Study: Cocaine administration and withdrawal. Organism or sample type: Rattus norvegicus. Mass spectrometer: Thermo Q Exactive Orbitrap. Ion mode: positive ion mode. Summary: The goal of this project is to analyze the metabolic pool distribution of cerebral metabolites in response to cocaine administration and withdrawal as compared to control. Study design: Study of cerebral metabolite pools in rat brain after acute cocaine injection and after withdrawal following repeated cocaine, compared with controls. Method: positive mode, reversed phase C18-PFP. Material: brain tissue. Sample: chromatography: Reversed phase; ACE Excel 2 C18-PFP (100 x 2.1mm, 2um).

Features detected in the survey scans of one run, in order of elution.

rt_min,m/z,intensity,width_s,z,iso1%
4.93,831.9,6.8e4,5,-,-
4.93,406.5,5.7e4,3,-,-
4.93,938.9,4.0e4,3,-,-
4.93,293.1,3.0e4,3,-,-
4.93,262.3,3.0e4,3,-,-
4.93,294.6,2.7e4,2,-,-
4.93,379.0,2.4e4,3,-,-
4.94,374.9,1.2e5,2,-,-
4.94,964.6,9.5e4,3,-,-
4.94,253.1,7.7e4,2,-,-
4.94,881.3,6.5e4,4,-,-
4.94,262.9,6.2e4,2,-,-
4.94,265.0,5.7e4,2,-,-
4.94,293.8,3.4e4,5,-,-
4.94,408.4,3.3e4,4,-,-
4.94,278.3,2.6e4,4,-,-
4.94,877.8,9.7e4,3,-,-
4.94,798.9,4.9e4,2,-,-
4.94,374.3,4.8e4,2,-,-
4.94,819.7,4.8e4,3,-,-
4.94,270.2,4.7e4,2,-,-
4.94,404.8,3.6e4,2,-,-
4.94,783.9,2.9e4,2,-,-
4.94,113.2,2.7e4,20,-,-
4.94,278.9,2.6e4,6,-,-
4.94,92.4,2.5e4,4,-,-
4.95,978.7,6.4e4,4,-,-
4.95,991.2,5.9e4,2,-,-
4.95,859.7,5.0e4,3,-,-
4.95,814.3,4.9e4,3,-,-
4.95,194.3,2.8e4,5,-,-
4.96,903.7,4.8e4,4,-,-
4.96,195.2,4.0e4,4,-,-
4.96,968.5,3.6e4,3,-,-
4.96,506.1,2.6e4,3,-,-
4.96,932.9,2.4e4,3,-,-
4.96,993.1,2.4e4,2,-,-
4.97,871.3,5.1e4,3,-,-
4.97,500.3,3.7e4,3,-,-
4.97,475.4,2.5e4,2,-,-
4.97,917.4,5.2e4,2,-,-
4.97,505.5,5.0e4,4,-,-
4.97,942.1,4.8e4,3,-,-
4.97,865.0,3.9e4,2,-,-
4.97,986.0,3.4e4,3,-,-
4.97,713.6,3.2e4,3,-,-
4.97,788.9,2.9e4,3,-,-
4.97,781.8,2.8e4,4,1,77
4.97,944.1,2.7e4,2,-,-
4.97,232.2,2.5e4,4,-,-
4.98,200.3,4.0e4,4,-,-
4.98,947.6,3.0e4,3,-,-
4.98,133.1,2.4e4,26,-,-
4.99,842.8,6.4e4,2,-,-
4.99,996.8,6.2e4,3,1,68
4.99,959.9,4.4e4,3,1,71
4.99,982.0,4.2e4,4,-,-
4.99,816.7,2.8e4,3,-,-
5.00,451.2,7.2e4,2,1,27
5.00,926.4,5.9e4,4,-,-
5.00,498.2,5.0e4,3,1,25
5.00,350.3,2.5e4,2,-,-
5.00,86.5,2.5e4,3,-,-
5.01,988.3,6.1e4,4,-,-
5.01,998.7,2.9e4,4,-,-
5.01,250.1,2.5e4,5,-,-
5.02,223.9,2.5e4,3,-,-
5.03,95.0,5.3e4,6,-,-
5.03,934.0,5.0e4,4,-,-
5.03,384.1,4.1e4,3,-,-
5.03,164.2,2.9e4,6,-,-
5.04,326.5,1.0e5,3,-,-
5.04,232.1,3.2e4,6,-,-
5.04,215.2,2.8e4,6,-,-
5.04,170.2,2.5e4,6,-,-
5.04,258.0,6.7e4,2,-,-
5.05,484.1,6.1e4,2,1,35
5.05,305.2,5.1e4,2,-,-
5.05,86.5,4.3e4,2,-,-
5.05,489.3,3.5e4,2,1,38
5.05,223.2,3.3e4,17,-,-
5.05,277.1,2.6e4,2,-,-
5.06,132.2,8.5e4,22,-,-
5.06,195.1,7.9e4,3,-,-
5.06,94.3,2.8e4,11,-,-
5.06,211.2,2.7e4,16,-,-
5.06,598.8,1.2e5,1,-,-
5.06,271.2,1.1e5,2,-,-
5.06,447.0,4.7e4,2,-,-
5.06,248.1,4.3e4,2,-,-
5.06,233.2,4.1e4,5,-,-
5.06,558.2,3.6e4,3,-,-
5.06,231.1,3.1e4,4,-,-
5.06,622.3,3.0e4,2,-,-
5.06,533.4,3.0e4,2,-,-
5.06,469.3,2.5e4,3,-,-
5.07,234.0,1.1e5,2,-,-
5.07,239.3,5.5e4,4,-,-
5.07,216.3,4.5e4,3,-,-
5.07,563.5,3.6e4,4,1,42
5.08,218.1,3.7e4,4,-,-
5.08,351.3,2.5e4,4,-,-
5.09,334.0,1.2e5,3,-,-
5.09,310.6,7.9e4,3,-,-
5.09,391.2,7.4e4,3,1,32
5.09,389.2,7.3e4,3,1,40
5.09,339.3,6.2e4,2,-,-
5.09,151.2,3.6e4,24,-,-
5.09,373.2,2.9e4,3,-,-
5.09,353.3,2.7e4,4,-,-
5.09,372.5,2.6e4,2,-,-
5.09,284.1,1.0e5,2,-,-
5.09,519.8,8.4e4,3,1,20
5.09,525.2,7.0e4,4,1,29
5.09,267.2,5.2e4,4,-,-
5.09,227.2,3.1e4,19,-,-
5.09,296.3,2.4e4,5,-,-
5.09,269.3,2.4e4,2,-,-
5.10,454.1,5.2e4,2,-,-
5.10,171.2,3.6e4,11,-,-
5.10,503.0,2.7e4,3,-,-
5.10,554.3,2.5e4,1,-,-
5.11,545.5,8.9e4,3,1,40
5.11,262.1,7.8e4,2,-,-
5.11,539.4,5.1e4,3,-,-
5.11,523.1,3.4e4,3,-,-
5.11,194.2,3.1e4,7,-,-
5.11,459.2,2.5e4,6,-,-
5.12,341.2,1.2e5,3,-,-
5.12,347.2,1.0e5,2,-,-
5.12,195.9,1.0e5,19,-,-
5.12,570.1,9.0e4,2,1,33
5.12,245.2,5.7e4,4,-,-
5.12,200.3,4.3e4,5,-,-
5.12,426.3,4.2e4,1,-,-
5.12,575.5,3.0e4,2,-,-
5.12,296.0,3.9e4,3,-,-
5.12,163.1,3.3e4,17,-,-
5.12,150.2,3.1e4,26,-,-
5.12,412.1,2.9e4,2,-,-
5.12,538.2,2.4e4,3,-,-
5.13,283.2,9.5e4,2,-,-
5.13,277.2,5.1e4,3,-,-
5.13,187.0,4.9e4,18,-,-
5.13,388.3,3.8e4,3,-,-
5.13,230.2,3.6e4,4,-,-
5.13,276.1,3.2e4,4,-,-
5.13,193.1,2.5e4,11,-,-
5.14,196.8,1.2e5,23,-,-
5.14,244.0,1.1e5,3,-,-
5.14,229.2,1.0e5,2,-,-
5.14,228.3,4.4e4,4,-,-
5.14,251.2,4.3e4,3,-,-
5.14,621.6,4.0e4,3,1,45
5.14,275.1,3.1e4,3,-,-
5.14,599.2,2.8e4,3,-,-
5.14,910.4,2.6e4,3,-,-
5.15,243.0,8.6e4,2,-,-
5.15,616.3,3.8e4,2,1,43
5.15,259.2,3.4e4,3,-,-
5.15,115.2,2.5e4,22,-,-
5.15,225.1,6.3e4,2,-,-
5.15,265.2,6.1e4,2,-,-
5.15,344.0,4.5e4,3,-,-
5.15,428.4,4.3e4,3,-,-
5.15,242.2,3.5e4,6,-,-
5.16,359.4,1.0e5,2,-,-
5.16,355.2,6.3e4,2,1,38
5.16,236.2,5.1e4,2,-,-
5.16,327.3,3.9e4,5,-,-
5.16,598.3,3.4e4,3,-,-
5.16,575.3,3.0e4,3,-,-
5.16,241.2,2.8e4,9,-,-
5.17,669.3,7.5e4,2,-,-
5.17,377.4,6.7e4,2,-,-
5.17,646.1,5.3e4,2,-,-
5.17,384.1,4.2e4,2,-,-
5.17,376.2,3.4e4,7,-,-
5.17,668.5,3.1e4,2,-,-
5.17,455.2,2.7e4,7,-,-
5.17,375.2,2.5e4,6,-,-
5.17,393.2,3.0e4,4,-,-
5.17,168.2,2.5e4,11,-,-
5.17,598.0,2.4e4,5,-,-
5.17,556.8,2.4e4,3,-,-
5.18,466.2,7.3e4,2,1,34
5.18,651.0,6.7e4,2,-,-
5.18,343.2,6.1e4,3,-,-
5.18,164.3,4.9e4,10,-,-
5.18,574.3,4.6e4,2,-,-
5.18,213.1,4.0e4,10,-,-
5.18,626.2,3.8e4,2,-,-
5.18,305.3,3.4e4,6,-,-
5.18,471.5,3.0e4,2,-,-
5.18,414.9,2.7e4,4,-,-
5.18,416.3,2.6e4,14,-,-
5.18,240.1,2.5e4,4,-,-
5.18,639.5,2.5e4,3,-,-
5.18,557.8,2.4e4,3,-,-
5.19,297.2,1.1e5,2,-,-
5.19,235.2,9.2e4,2,-,-
5.19,294.1,5.7e4,2,-,-
5.19,202.0,4.3e4,17,-,-
5.19,119.0,4.0e4,6,-,-
5.19,638.5,3.4e4,4,-,-
5.19,387.4,3.1e4,3,-,-
5.19,881.7,2.7e4,7,-,-
5.19,382.2,2.7e4,5,-,-
5.19,482.3,2.5e4,4,-,-
5.19,221.2,2.4e4,9,-,-
5.19,129.2,2.4e4,10,-,-
5.19,642.2,1.0e5,2,1,27
5.19,203.1,3.6e4,18,-,-
5.19,220.1,3.2e4,16,-,-
5.19,610.2,2.7e4,2,-,-
5.19,674.3,2.5e4,3,1,60
5.20,612.1,1.0e5,3,-,-
5.20,533.9,6.0e4,4,1,35
5.20,104.3,4.3e4,17,-,-
5.20,431.3,4.2e4,2,1,42
5.20,182.1,3.9e4,15,-,-
5.20,679.6,3.7e4,2,-,-
5.20,641.5,2.9e4,5,-,-
5.21,198.2,1.0e5,25,-,-
5.21,116.2,5.7e4,25,-,-
5.21,456.3,4.5e4,2,-,-
5.21,249.2,3.2e4,9,-,-
5.21,457.4,3.0e4,2,1,39
5.21,301.1,2.9e4,8,-,-
5.21,275.2,2.6e4,4,-,-
5.21,153.2,2.5e4,17,-,-
5.22,281.2,7.9e4,2,-,-
5.22,298.0,5.7e4,2,-,-
5.22,303.2,2.8e4,7,-,-
5.22,423.2,5.1e4,6,-,-
5.22,219.3,3.9e4,2,-,-
5.22,257.0,3.3e4,10,-,-
5.22,166.1,3.2e4,17,-,-
5.22,160.3,3.0e4,13,-,-
5.22,256.1,2.8e4,2,-,-
5.22,366.3,2.7e4,2,-,-
5.22,80.3,2.7e4,11,-,-
5.22,258.1,2.5e4,10,-,-
5.23,314.1,9.6e4,3,1,35
5.23,105.0,8.9e4,12,-,-
5.23,360.0,6.5e4,2,-,-
5.23,319.3,4.3e4,2,-,-
5.23,595.3,3.8e4,4,-,-
5.23,365.2,3.1e4,2,-,-
5.23,590.7,2.8e4,6,-,-
5.23,440.1,2.4e4,9,-,-
5.24,268.3,4.0e4,8,-,-
5.24,276.0,3.0e4,3,-,-
5.24,269.1,4.6e4,3,-,-
5.24,255.3,4.5e4,2,-,-
5.24,737.5,3.1e4,2,-,-
5.25,329.3,8.1e4,2,-,-
5.25,425.1,5.0e4,2,-,-
5.25,613.7,3.3e4,2,1,54
5.25,451.2,3.3e4,2,-,-
5.25,446.4,3.2e4,5,-,-
5.25,508.3,2.5e4,6,-,-
5.26,301.3,1.2e5,3,-,-
5.26,461.3,1.0e5,2,1,42
5.26,463.3,8.5e4,2,1,36
5.26,420.0,6.8e4,3,-,-
5.26,445.4,4.8e4,2,-,-
5.26,429.3,4.7e4,2,-,-
5.26,422.1,4.4e4,3,-,-
5.26,449.9,3.9e4,3,-,-
5.26,392.3,3.7e4,4,-,-
5.26,430.4,3.3e4,3,-,-
5.26,372.2,3.0e4,2,-,-
5.26,367.4,3.0e4,3,-,-
5.26,612.6,2.9e4,4,-,-
5.26,296.1,2.6e4,8,-,-
5.26,396.2,2.5e4,6,-,-
5.26,480.5,2.5e4,3,-,-
5.26,714.2,3.4e4,4,-,-
5.26,406.3,3.0e4,3,-,-
5.26,478.7,2.6e4,5,-,-
5.27,299.3,9.6e4,2,-,-
5.27,654.8,5.7e4,3,-,-
5.27,302.2,4.2e4,3,-,-
5.27,646.1,3.8e4,3,-,-
5.27,616.4,2.9e4,2,-,-
5.27,647.2,2.8e4,3,1,66
5.27,657.5,2.6e4,6,-,-
5.27,651.5,2.6e4,3,-,-
5.28,180.2,6.9e4,7,-,-
5.28,255.0,6.8e4,1,-,-
5.28,205.2,6.2e4,17,-,-
5.28,191.2,4.4e4,7,-,-
5.28,594.2,2.8e4,3,-,-
5.28,617.9,2.8e4,1,1,63
5.28,285.2,2.6e4,7,-,-
5.28,149.1,2.5e4,16,-,-
5.28,417.2,2.4e4,17,-,-
5.29,101.2,1.0e5,20,-,-
5.29,167.1,8.3e4,7,-,-
5.29,538.2,6.4e4,2,-,-
5.29,200.2,5.1e4,14,-,-
5.29,271.2,3.8e4,7,-,-
5.29,187.0,3.4e4,7,-,-
5.29,160.3,3.1e4,13,-,-
5.29,514.4,2.9e4,2,-,-
5.29,790.5,2.6e4,3,1,46
5.29,200.8,1.1e5,7,-,-
5.29,399.2,5.2e4,2,1,41
5.29,421.2,3.5e4,4,-,-
5.29,598.4,2.6e4,3,-,-
5.29,544.8,2.5e4,3,-,-
5.29,486.1,2.5e4,9,1,47
5.29,690.2,2.4e4,3,1,54
5.31,96.0,9.0e4,5,-,-
5.31,669.0,4.0e4,5,1,47
5.31,663.7,3.1e4,4,-,-
5.31,358.2,2.9e4,8,-,-
5.31,345.3,2.6e4,3,-,-
5.32,340.2,5.4e4,4,1,36
5.32,619.7,3.7e4,2,-,-
5.32,264.1,3.6e4,6,-,-
5.32,308.2,3.6e4,5,-,-
5.32,204.1,3.5e4,6,-,-
5.32,853.7,3.0e4,5,-,-
5.32,390.1,2.7e4,6,-,-
5.32,310.3,2.6e4,7,-,-
5.33,371.3,5.7e4,2,-,-
5.33,274.2,3.6e4,7,-,-
5.33,348.2,2.6e4,6,-,-
5.33,484.2,2.4e4,5,-,-
5.34,273.1,5.2e4,7,-,-
5.34,257.0,5.1e4,7,-,-
5.34,718.2,4.7e4,3,1,39
5.34,881.9,4.3e4,11,1,75
5.34,903.3,3.3e4,5,-,-
5.34,403.3,3.2e4,6,-,-
5.34,665.5,3.0e4,7,-,-
5.34,282.3,2.8e4,4,-,-
5.34,683.1,2.6e4,3,-,-
5.34,286.2,2.5e4,14,-,-
5.34,653.1,2.4e4,3,-,-
5.35,252.2,4.3e4,3,-,-
5.35,666.1,3.6e4,5,1,68
5.35,419.6,2.8e4,3,-,-
5.35,558.2,2.4e4,4,-,-
5.35,550.7,1.1e5,2,-,-
5.35,401.4,3.8e4,5,-,-
5.35,662.4,2.7e4,2,1,59
5.36,295.2,8.2e4,3,-,-
5.36,309.3,6.0e4,2,-,-
5.36,293.1,5.1e4,5,-,-
5.36,287.2,4.8e4,3,-,-
5.36,317.3,4.4e4,3,-,-
5.36,357.3,4.2e4,5,-,-
5.36,664.5,3.6e4,5,-,-
5.36,621.6,3.6e4,5,-,-
5.36,608.4,3.2e4,6,-,-
5.36,396.2,3.1e4,3,-,-
5.36,296.4,3.0e4,3,-,-
5.36,620.5,2.8e4,2,-,-
5.36,359.2,2.5e4,6,-,-
5.36,552.9,2.5e4,3,-,-
5.36,394.3,2.5e4,7,-,-
5.36,440.3,2.4e4,5,-,-
5.36,606.4,2.4e4,7,-,-
5.37,405.4,5.7e4,2,1,36
5.37,312.3,5.6e4,2,-,-
5.37,488.1,5.1e4,2,-,-
5.37,400.2,4.0e4,2,-,-
5.37,356.3,3.6e4,3,-,-
5.37,542.3,3.4e4,7,-,-
5.37,577.4,3.1e4,5,-,-
5.37,511.3,2.5e4,3,-,-
5.37,542.5,6.1e4,4,-,-
5.37,444.3,4.9e4,7,-,-
5.37,532.4,3.7e4,3,-,-
5.37,476.3,3.5e4,2,-,-
5.37,610.3,3.4e4,9,-,-
5.37,907.1,3.3e4,3,-,-
5.37,489.3,3.1e4,8,-,-
5.37,615.5,2.4e4,11,-,-
5.38,237.1,5.0e4,2,-,-
5.38,510.3,3.0e4,2,-,-
5.39,534.1,1.2e5,2,-,-
5.39,535.3,1.2e5,2,1,26
5.39,244.2,1.1e5,2,-,-
5.39,497.2,8.7e4,2,-,-
5.39,228.4,7.9e4,2,-,-
5.39,460.2,6.3e4,2,-,-
5.39,523.1,6.3e4,2,-,-
5.39,246.2,6.1e4,2,-,-
5.39,461.3,5.7e4,2,1,27
5.39,500.3,5.4e4,3,-,-
5.39,470.5,5.2e4,3,1,45
5.39,501.3,5.0e4,3,-,-
5.39,564.3,4.7e4,2,-,-
5.39,548.3,3.6e4,2,-,-
5.39,550.2,3.2e4,4,-,-
5.39,734.5,2.4e4,8,-,-
